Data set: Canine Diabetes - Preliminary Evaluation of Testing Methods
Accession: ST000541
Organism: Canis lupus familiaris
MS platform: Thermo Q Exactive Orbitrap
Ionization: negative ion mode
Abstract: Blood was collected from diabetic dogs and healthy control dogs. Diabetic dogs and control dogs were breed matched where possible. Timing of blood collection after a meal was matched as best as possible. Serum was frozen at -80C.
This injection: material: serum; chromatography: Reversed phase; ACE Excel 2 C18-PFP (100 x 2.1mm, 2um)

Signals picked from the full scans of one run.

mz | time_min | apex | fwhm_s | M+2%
228.1029 | 12.53 | 9.3e4 | 3 | -
437.2404 | 12.53 | 1.6e5 | 3 | -
785.4738 | 12.54 | 2.3e5 | 2 | 44
258.9156 | 12.54 | 8.9e4 | 92 | -
488.2378 | 12.55 | 1.1e5 | 4 | -
580.2864 | 12.56 | 7.4e4 | 3 | -
191.1077 | 12.57 | 5.6e5 | 3 | -
500.2783 | 12.58 | 1.8e5 | 4 | -
197.9631 | 12.60 | 9.3e4 | 24 | -
195.1390 | 12.61 | 7.5e4 | 2 | -
307.1162 | 12.61 | 1.1e5 | 3 | -
435.2499 | 12.61 | 1.5e5 | 2 | -
498.2628 | 12.62 | 2.5e5 | 2 | -
146.9659 | 12.62 | 1.6e5 | 24 | -
538.3148 | 12.64 | 3.0e5 | 3 | 8
300.0669 | 12.64 | 8.2e4 | 3 | -
286.0512 | 12.66 | 8.3e4 | 2 | -
265.1476 | 12.67 | 7.3e4 | 9 | -
654.3023 | 12.68 | 1.8e5 | 3 | 9
576.2860 | 12.68 | 1.2e5 | 2 | 41
99.9255 | 12.69 | 1.8e5 | 22 | -
112.9986 | 12.69 | 1.4e5 | 2 | -
315.2539 | 12.70 | 3.8e5 | 2 | -
368.9763 | 12.71 | 2.2e5 | 7 | -
412.9663 | 12.71 | 4.8e5 | 7 | -
556.3256 | 12.72 | 1.5e5 | 2 | -
450.2626 | 12.72 | 1.1e5 | 2 | -
562.3148 | 12.72 | 3.2e5 | 3 | -
239.1288 | 12.73 | 1.2e5 | 3 | -
92.0250 | 12.75 | 2.0e5 | 4 | -
500.2783 | 12.76 | 6.9e4 | 3 | -
361.1631 | 12.77 | 6.1e5 | 2 | 4
393.1008 | 12.77 | 1.6e5 | 2 | -
329.1522 | 12.77 | 1.3e5 | 2 | 36
351.1345 | 12.77 | 8.1e4 | 2 | 32
429.1507 | 12.77 | 7.3e4 | 2 | -
383.2416 | 12.78 | 7.1e4 | 2 | -
313.0784 | 12.80 | 3.6e5 | 3 | 16
606.3023 | 12.80 | 1.5e5 | 5 | 8
528.2858 | 12.80 | 1.2e5 | 3 | 35
619.2888 | 12.83 | 8.6e4 | 7 | -
347.1838 | 12.83 | 3.1e5 | 2 | -
285.2070 | 12.83 | 1.6e5 | 2 | -
112.9986 | 12.85 | 1.7e5 | 42 | -
101.0242 | 12.85 | 8.4e4 | 126 | -
182.8999 | 12.85 | 7.0e4 | 84 | -
260.9160 | 12.86 | 1.4e5 | 85 | -
90.9332 | 12.88 | 9.1e4 | 36 | -
476.2781 | 12.88 | 4.5e5 | 2 | -
526.3158 | 12.88 | 1.3e5 | 4 | -
174.8870 | 12.90 | 8.3e4 | 25 | -
249.1495 | 12.90 | 7.4e4 | 2 | -
92.0250 | 12.90 | 1.9e5 | 11 | -
568.2654 | 12.91 | 1.2e5 | 2 | -
279.1963 | 12.92 | 1.4e5 | 2 | -
544.2675 | 12.93 | 7.4e4 | 5 | -
249.1130 | 12.94 | 1.4e5 | 2 | -
263.1651 | 12.95 | 1.3e5 | 3 | -
383.2413 | 12.95 | 3.0e5 | 2 | -
285.2070 | 12.95 | 1.6e5 | 2 | -
351.2306 | 12.96 | 1.3e5 | 2 | 33
834.5871 | 12.96 | 7.2e4 | 2 | -
554.3019 | 12.97 | 3.3e5 | 3 | 32
632.3179 | 12.98 | 4.1e5 | 3 | 8
636.2607 | 12.98 | 2.1e5 | 3 | 12
96.9693 | 12.98 | 1.2e5 | 2 | -
92.0250 | 12.99 | 1.7e5 | 2 | -
656.3181 | 13.00 | 4.6e5 | 3 | -
578.3019 | 13.00 | 3.1e5 | 3 | 40
295.1549 | 13.00 | 3.1e5 | 2 | -
165.8944 | 13.00 | 2.3e5 | 38 | -
660.2612 | 13.00 | 2.1e5 | 3 | 13
164.8972 | 13.00 | 7.9e4 | 34 | -
724.3054 | 13.00 | 7.3e4 | 3 | -
163.8974 | 13.00 | 6.5e5 | 38 | -
612.3304 | 13.00 | 6.4e5 | 2 | 8
119.9075 | 13.00 | 4.9e5 | 35 | -
121.9047 | 13.01 | 1.6e5 | 36 | -
96.9693 | 13.01 | 1.2e5 | 2 | -
119.9470 | 13.03 | 1.0e5 | 5 | -
146.9659 | 13.04 | 1.2e5 | 4 | -
159.9391 | 13.04 | 7.7e4 | 23 | -
160.9354 | 13.04 | 3.6e5 | 22 | -
568.2653 | 13.04 | 2.5e5 | 3 | 9
544.2658 | 13.04 | 1.5e5 | 3 | -
576.2034 | 13.04 | 7.7e4 | 2 | -
592.2660 | 13.04 | 7.3e4 | 3 | -
96.9693 | 13.05 | 1.3e5 | 2 | -
600.2032 | 13.05 | 1.3e5 | 2 | 19
197.9630 | 13.05 | 7.2e4 | 5 | -
136.8917 | 13.06 | 3.4e5 | 22 | -
135.8948 | 13.06 | 1.4e5 | 25 | -
194.9057 | 13.06 | 1.1e5 | 6 | -
218.8535 | 13.06 | 9.0e4 | 20 | -
216.8535 | 13.07 | 1.2e5 | 16 | -
184.9158 | 13.07 | 2.7e5 | 29 | -
333.2070 | 13.07 | 8.1e4 | 2 | -
96.9693 | 13.08 | 1.2e5 | 1 | -
748.5694 | 13.08 | 6.8e4 | 41 | -
153.8685 | 13.08 | 1.4e5 | 27 | -
155.8657 | 13.09 | 9.7e4 | 28 | -
255.1600 | 13.09 | 7.9e4 | 3 | -
265.1477 | 13.10 | 6.3e5 | 9 | -
313.2384 | 13.10 | 8.0e4 | 2 | -
552.3332 | 13.10 | 7.5e4 | 3 | -
680.3176 | 13.10 | 7.5e4 | 3 | -
89.0240 | 13.11 | 1.4e5 | 16 | -
163.0625 | 13.11 | 9.1e4 | 3 | -
656.3182 | 13.11 | 5.6e5 | 4 | 10
101.9410 | 13.11 | 8.3e4 | 19 | -
171.9317 | 13.11 | 7.8e4 | 6 | -
578.3019 | 13.12 | 4.6e5 | 4 | 39
660.2612 | 13.12 | 3.5e5 | 4 | -
130.9362 | 13.12 | 9.5e4 | 7 | -
504.3038 | 13.12 | 2.5e5 | 4 | -
528.3046 | 13.12 | 1.9e5 | 3 | -
174.9259 | 13.12 | 1.4e5 | 7 | -
118.9237 | 13.12 | 1.1e5 | 32 | -
638.2654 | 13.13 | 7.0e4 | 4 | -
526.2932 | 13.13 | 5.6e5 | 2 | -
196.0250 | 13.13 | 1.1e5 | 5 | -
712.2619 | 13.13 | 9.0e4 | 5 | -
361.1634 | 13.13 | 8.2e4 | 3 | -
505.3098 | 13.14 | 8.9e4 | 3 | -
636.2609 | 13.14 | 5.2e5 | 4 | -
557.3026 | 13.14 | 7.3e4 | 4 | -
700.3053 | 13.15 | 7.9e4 | 5 | -
622.2887 | 13.15 | 7.0e4 | 5 | 40
279.1964 | 13.16 | 2.6e5 | 2 | -
164.8972 | 13.16 | 6.9e4 | 25 | -
475.3064 | 13.17 | 1.2e5 | 2 | -
93.0074 | 13.17 | 1.0e5 | 135 | -
164.9271 | 13.17 | 7.4e4 | 22 | -
297.1528 | 13.18 | 3.9e5 | 25 | -
155.8657 | 13.18 | 9.1e4 | 23 | -
224.0926 | 13.18 | 2.8e5 | 2 | -
242.9432 | 13.19 | 1.1e5 | 23 | -
295.2276 | 13.19 | 1.1e5 | 2 | -
266.1032 | 13.19 | 1.0e5 | 2 | -
104.9536 | 13.20 | 1.3e5 | 23 | -
96.9693 | 13.21 | 1.3e5 | 20 | -
248.9603 | 13.21 | 1.2e5 | 24 | -
682.3337 | 13.22 | 7.8e4 | 3 | -
102.9566 | 13.24 | 3.3e5 | 23 | -
277.1806 | 13.24 | 2.7e5 | 2 | -
92.0250 | 13.24 | 2.0e5 | 19 | -
146.9659 | 13.25 | 1.1e5 | 10 | -
452.2783 | 13.26 | 3.7e5 | 2 | 5
260.9160 | 13.26 | 1.4e5 | 23 | -
119.9470 | 13.26 | 1.0e5 | 12 | -
476.2783 | 13.27 | 1.2e5 | 3 | -
313.2383 | 13.27 | 1.0e5 | 3 | -
271.2277 | 13.28 | 2.8e5 | 2 | -
89.0240 | 13.28 | 1.4e5 | 28 | -
118.9268 | 13.29 | 4.3e5 | 10 | -
262.9113 | 13.30 | 6.8e4 | 23 | -
153.8685 | 13.33 | 1.6e5 | 23 | -
604.3174 | 13.33 | 1.9e5 | 2 | 34
682.3336 | 13.34 | 2.4e5 | 3 | 8
686.2767 | 13.34 | 1.8e5 | 3 | -
300.0668 | 13.35 | 1.0e5 | 2 | -
92.0250 | 13.35 | 1.9e5 | 1 | -
480.3052 | 13.37 | 7.4e4 | 3 | -
608.3179 | 13.38 | 4.6e5 | 3 | -
612.2608 | 13.38 | 3.3e5 | 4 | -
530.3019 | 13.38 | 3.3e5 | 3 | 34
502.2940 | 13.38 | 1.4e5 | 3 | 11
528.2730 | 13.40 | 1.2e5 | 2 | -
92.0066 | 13.40 | 2.3e5 | 4 | -
87.0083 | 13.40 | 1.6e5 | 75 | -
311.2227 | 13.41 | 2.2e5 | 2 | -
159.9391 | 13.41 | 1.1e5 | 23 | -
182.9002 | 13.41 | 7.3e4 | 23 | -
96.9693 | 13.42 | 1.1e5 | 4 | -
184.9158 | 13.43 | 4.1e5 | 23 | -
118.9268 | 13.43 | 4.9e5 | 11 | -
136.8913 | 13.44 | 5.2e5 | 22 | -
135.8947 | 13.44 | 1.9e5 | 22 | -
194.9057 | 13.45 | 1.5e5 | 22 | -
520.2655 | 13.45 | 1.6e5 | 3 | -
552.2035 | 13.45 | 1.2e5 | 2 | -
99.9254 | 13.45 | 2.4e5 | 48 | -
174.8870 | 13.45 | 1.2e5 | 22 | -
160.9354 | 13.46 | 4.4e5 | 23 | -
317.2119 | 13.46 | 9.3e4 | 2 | -
658.3338 | 13.47 | 2.6e5 | 3 | -
478.2940 | 13.47 | 2.5e5 | 3 | -
662.2767 | 13.47 | 2.2e5 | 3 | 17
580.3176 | 13.47 | 1.7e5 | 3 | 39
102.9332 | 13.48 | 1.6e5 | 90 | -
218.8534 | 13.48 | 1.7e5 | 22 | -
362.8752 | 13.48 | 8.3e4 | 24 | -
256.8462 | 13.49 | 1.1e5 | 18 | -
216.8535 | 13.49 | 3.0e5 | 20 | -
96.9693 | 13.50 | 1.1e5 | 4 | -
212.9107 | 13.50 | 8.6e4 | 21 | -
616.3244 | 13.50 | 1.2e5 | 3 | 7
161.9354 | 13.50 | 7.6e4 | 23 | -
526.2931 | 13.50 | 6.9e4 | 2 | -
309.1739 | 13.52 | 1.5e5 | 8 | -
116.9617 | 13.52 | 7.5e4 | 14 | -
598.2902 | 13.53 | 1.0e5 | 6 | -
162.9310 | 13.53 | 8.9e4 | 23 | -
676.3066 | 13.54 | 1.1e5 | 7 | -
163.0625 | 13.54 | 1.2e5 | 2 | -
772.4756 | 13.54 | 1.1e5 | 2 | -
345.1322 | 13.54 | 9.0e4 | 2 | -
680.2481 | 13.54 | 1.1e5 | 7 | 22
690.2604 | 13.54 | 7.4e4 | 5 | -
297.2434 | 13.55 | 8.4e4 | 2 | -
480.3040 | 13.55 | 4.1e5 | 4 | -
533.3020 | 13.55 | 1.2e5 | 4 | -
174.9259 | 13.56 | 1.3e5 | 7 | -
147.9268 | 13.56 | 1.1e5 | 15 | -
130.9362 | 13.56 | 9.4e4 | 6 | -
196.0251 | 13.56 | 9.8e4 | 4 | -
532.2994 | 13.57 | 3.8e5 | 5 | -
614.2657 | 13.57 | 1.8e5 | 4 | -
610.2671 | 13.57 | 7.8e4 | 4 | -
688.2611 | 13.57 | 1.6e5 | 6 | -
269.1310 | 13.58 | 1.5e5 | 46 | -
557.3226 | 13.58 | 8.4e4 | 5 | -
614.3459 | 13.59 | 1.3e5 | 3 | -
134.0360 | 13.59 | 7.7e4 | 11 | -
638.2773 | 13.59 | 1.7e5 | 3 | -
634.3330 | 13.59 | 1.6e5 | 4 | -
556.3164 | 13.59 | 1.1e5 | 4 | -
528.3098 | 13.60 | 1.7e5 | 3 | -
295.2279 | 13.60 | 7.8e4 | 2 | -
248.9603 | 13.62 | 1.0e5 | 10 | -
578.2186 | 13.63 | 8.6e4 | 2 | -
153.8685 | 13.64 | 1.3e5 | 8 | -
546.2813 | 13.64 | 8.6e4 | 2 | -
92.0066 | 13.65 | 2.3e5 | 60 | -
92.0250 | 13.65 | 2.2e5 | 25 | -
155.8656 | 13.65 | 9.4e4 | 7 | -
102.9565 | 13.65 | 2.7e5 | 10 | -
174.8870 | 13.65 | 1.2e5 | 7 | -
212.9106 | 13.65 | 9.6e4 | 7 | -
104.9536 | 13.66 | 1.0e5 | 9 | -
199.8508 | 13.66 | 7.5e4 | 7 | -
119.9469 | 13.67 | 7.4e4 | 6 | -
353.2003 | 13.67 | 1.1e5 | 7 | -
146.9659 | 13.67 | 7.4e4 | 6 | -
187.9417 | 13.68 | 1.0e5 | 65 | -
256.8462 | 13.68 | 1.5e5 | 8 | -
319.2276 | 13.69 | 1.3e5 | 2 | -
116.8946 | 13.69 | 8.4e4 | 8 | -
313.2385 | 13.69 | 7.3e4 | 2 | -
616.3616 | 13.70 | 1.9e5 | 3 | 10
99.9254 | 13.70 | 2.4e5 | 11 | -
116.8960 | 13.71 | 7.5e4 | 2 | -
312.1718 | 13.72 | 1.7e5 | 28 | -
528.3096 | 13.73 | 1.2e5 | 2 | -
702.3218 | 13.74 | 9.9e4 | 6 | -
506.3194 | 13.74 | 2.6e5 | 4 | -
624.3039 | 13.74 | 9.3e4 | 5 | 31
714.2768 | 13.75 | 1.3e5 | 5 | -
196.0250 | 13.75 | 7.1e4 | 6 | -
716.2733 | 13.75 | 6.9e4 | 5 | -
478.2937 | 13.76 | 1.3e5 | 3 | -
706.2641 | 13.76 | 1.2e5 | 6 | -
636.2815 | 13.76 | 6.8e4 | 5 | -
222.0770 | 13.78 | 7.7e4 | 2 | -
527.3546 | 13.79 | 8.0e4 | 5 | -
116.8943 | 13.79 | 8.9e4 | 9 | -
466.2937 | 13.79 | 7.7e4 | 4 | -
526.3513 | 13.80 | 2.6e5 | 4 | -
99.9254 | 13.80 | 2.6e5 | 5 | -
92.0250 | 13.80 | 2.1e5 | 4 | -
319.2276 | 13.82 | 1.6e5 | 2 | -
99.9254 | 13.84 | 2.4e5 | 1 | -
89.0240 | 13.84 | 1.2e5 | 58 | -
99.9254 | 13.86 | 2.6e5 | 2 | -
608.3585 | 13.86 | 1.6e5 | 3 | -
112.9986 | 13.86 | 1.4e5 | 8 | -
457.2362 | 13.86 | 8.6e4 | 9 | -
231.9315 | 13.88 | 3.6e5 | 89 | -
116.9634 | 13.89 | 8.4e4 | 4 | -
313.2384 | 13.90 | 1.2e5 | 2 | -
116.8947 | 13.90 | 9.9e4 | 2 | -
165.0407 | 13.90 | 5.9e5 | 3 | -
297.2433 | 13.90 | 1.0e5 | 2 | -
622.3334 | 13.90 | 7.1e4 | 4 | -
116.9621 | 13.92 | 1.1e5 | 2 | -
387.2151 | 13.93 | 1.6e5 | 2 | -
626.2748 | 13.93 | 8.8e4 | 4 | -
466.2935 | 13.95 | 2.5e5 | 3 | 7
145.9416 | 13.96 | 1.2e5 | 61 | -
552.3668 | 13.97 | 3.1e5 | 4 | -
260.9160 | 13.98 | 1.8e5 | 49 | -
116.8949 | 13.99 | 1.1e5 | 7 | -
92.0250 | 13.99 | 2.5e5 | 10 | -
133.0519 | 13.99 | 7.2e4 | 6 | -
262.9112 | 13.99 | 6.9e4 | 43 | -
189.9314 | 14.00 | 1.9e5 | 63 | -
119.9469 | 14.00 | 7.5e4 | 40 | -
291.1600 | 14.01 | 9.0e4 | 4 | -
592.3616 | 14.01 | 2.4e5 | 4 | 7
112.9986 | 14.02 | 1.2e5 | 3 | -
748.5691 | 14.04 | 1.2e5 | 62 | -
174.8870 | 14.05 | 1.7e5 | 49 | -
146.9658 | 14.05 | 9.8e4 | 39 | -
182.9001 | 14.05 | 8.0e4 | 41 | -
116.8951 | 14.05 | 1.1e5 | 3 | -
238.0772 | 14.06 | 7.4e4 | 138 | -
116.9618 | 14.08 | 1.2e5 | 12 | -
544.3171 | 14.09 | 1.2e5 | 3 | 41
626.2764 | 14.09 | 2.5e5 | 4 | -
622.3335 | 14.09 | 1.6e5 | 4 | -
99.9254 | 14.11 | 2.9e5 | 26 | -
299.2590 | 14.13 | 1.5e5 | 2 | -
112.9986 | 14.13 | 1.3e5 | 56 | -
116.8952 | 14.13 | 1.2e5 | 3 | -
361.2050 | 14.16 | 1.7e5 | 2 | -
120.9965 | 14.16 | 9.9e4 | 2 | -
212.9107 | 14.18 | 1.4e5 | 49 | -
116.9611 | 14.19 | 1.2e5 | 9 | -
90.9331 | 14.19 | 9.9e4 | 37 | -
271.2277 | 14.19 | 9.0e4 | 2 | -
102.9326 | 14.20 | 2.0e5 | 94 | -
257.8447 | 14.20 | 6.9e4 | 41 | -
580.3616 | 14.22 | 1.4e5 | 6 | -
747.5655 | 14.22 | 2.6e5 | 62 | -
153.8685 | 14.22 | 1.8e5 | 49 | -
116.8947 | 14.22 | 1.3e5 | 9 | -
383.2914 | 14.25 | 7.3e4 | 3 | -
299.2589 | 14.25 | 2.8e5 | 2 | -
286.8409 | 14.26 | 6.9e4 | 36 | -
91.0297 | 14.27 | 7.5e4 | 26 | -
252.9032 | 14.27 | 7.4e4 | 49 | -
293.1788 | 14.28 | 2.4e5 | 11 | -
174.8634 | 14.28 | 1.1e5 | 47 | -
480.3094 | 14.28 | 5.4e5 | 3 | 5
199.8508 | 14.29 | 1.3e5 | 47 | -
98.9389 | 14.30 | 2.1e5 | 72 | -
509.1240 | 14.30 | 1.1e5 | 41 | -
185.9159 | 14.30 | 8.2e4 | 50 | -
217.8537 | 14.32 | 2.1e5 | 44 | -
256.8461 | 14.32 | 3.0e5 | 47 | -
878.5916 | 14.32 | 1.4e5 | 47 | -
220.8489 | 14.32 | 1.3e5 | 49 | -
116.9619 | 14.32 | 1.3e5 | 4 | -
746.5540 | 14.32 | 8.8e4 | 30 | -
184.9158 | 14.33 | 6.5e5 | 51 | -
879.5948 | 14.33 | 7.2e4 | 50 | -
117.0201 | 14.34 | 8.7e4 | 1 | -
299.2589 | 14.34 | 4.4e5 | 2 | -
137.8918 | 14.35 | 1.1e5 | 45 | -
214.8592 | 14.35 | 1.0e5 | 45 | -
218.8532 | 14.36 | 3.5e5 | 50 | -
648.3886 | 14.36 | 7.2e4 | 3 | -
116.8947 | 14.37 | 1.3e5 | 7 | -
116.9616 | 14.37 | 1.3e5 | 1 | -
138.8905 | 14.38 | 1.0e5 | 51 | -
745.5504 | 14.39 | 1.5e5 | 32 | -
882.6209 | 14.39 | 7.2e4 | 35 | -
161.9353 | 14.42 | 1.3e5 | 51 | -
235.1701 | 14.43 | 8.3e4 | 2 | -
637.3529 | 14.44 | 1.2e5 | 4 | -
640.2922 | 14.45 | 5.7e5 | 4 | -
560.3302 | 14.45 | 9.1e4 | 4 | -
636.3494 | 14.46 | 3.1e5 | 5 | -
708.2804 | 14.46 | 7.7e4 | 5 | -
558.3331 | 14.46 | 2.3e5 | 4 | -
580.2346 | 14.48 | 3.3e5 | 3 | 13
548.2966 | 14.48 | 1.9e5 | 3 | -
159.9391 | 14.52 | 1.9e5 | 51 | -
922.5786 | 14.52 | 8.0e4 | 23 | -
99.9254 | 14.54 | 3.1e5 | 30 | -
162.9309 | 14.54 | 1.7e5 | 52 | -
116.9633 | 14.54 | 1.1e5 | 3 | -
100.9606 | 14.56 | 2.7e5 | 89 | -
926.5216 | 14.56 | 1.5e5 | 20 | -
167.8366 | 14.56 | 9.5e4 | 42 | -
902.5224 | 14.56 | 8.6e4 | 31 | -
538.1273 | 14.56 | 7.4e4 | 25 | -
927.5253 | 14.57 | 1.0e5 | 8 | -
155.8656 | 14.57 | 1.2e5 | 49 | -
169.8340 | 14.58 | 1.3e5 | 41 | -
102.9328 | 14.59 | 1.4e5 | 4 | -
92.0066 | 14.61 | 2.1e5 | 154 | -
708.2803 | 14.62 | 1.4e5 | 9 | -
740.2181 | 14.62 | 8.5e4 | 8 | -
626.3227 | 14.62 | 8.2e4 | 8 | -
508.3345 | 14.64 | 3.3e5 | 5 | -
638.2982 | 14.64 | 1.2e5 | 6 | -
213.0152 | 14.64 | 9.2e4 | 8 | -
196.0250 | 14.65 | 1.0e5 | 4 | -
716.2920 | 14.66 | 1.6e5 | 7 | -
668.2887 | 14.66 | 9.0e4 | 7 | -
125.9000 | 14.66 | 7.8e4 | 7 | -
194.9735 | 14.66 | 7.2e4 | 4 | -
203.9393 | 14.66 | 1.6e5 | 6 | -
123.9020 | 14.66 | 1.4e5 | 7 | -
709.2839 | 14.67 | 8.2e4 | 9 | -
145.0518 | 14.68 | 3.3e5 | 5 | -
163.0625 | 14.68 | 2.1e5 | 5 | -
133.0519 | 14.68 | 1.4e5 | 6 | -
148.0517 | 14.68 | 1.4e5 | 3 | -
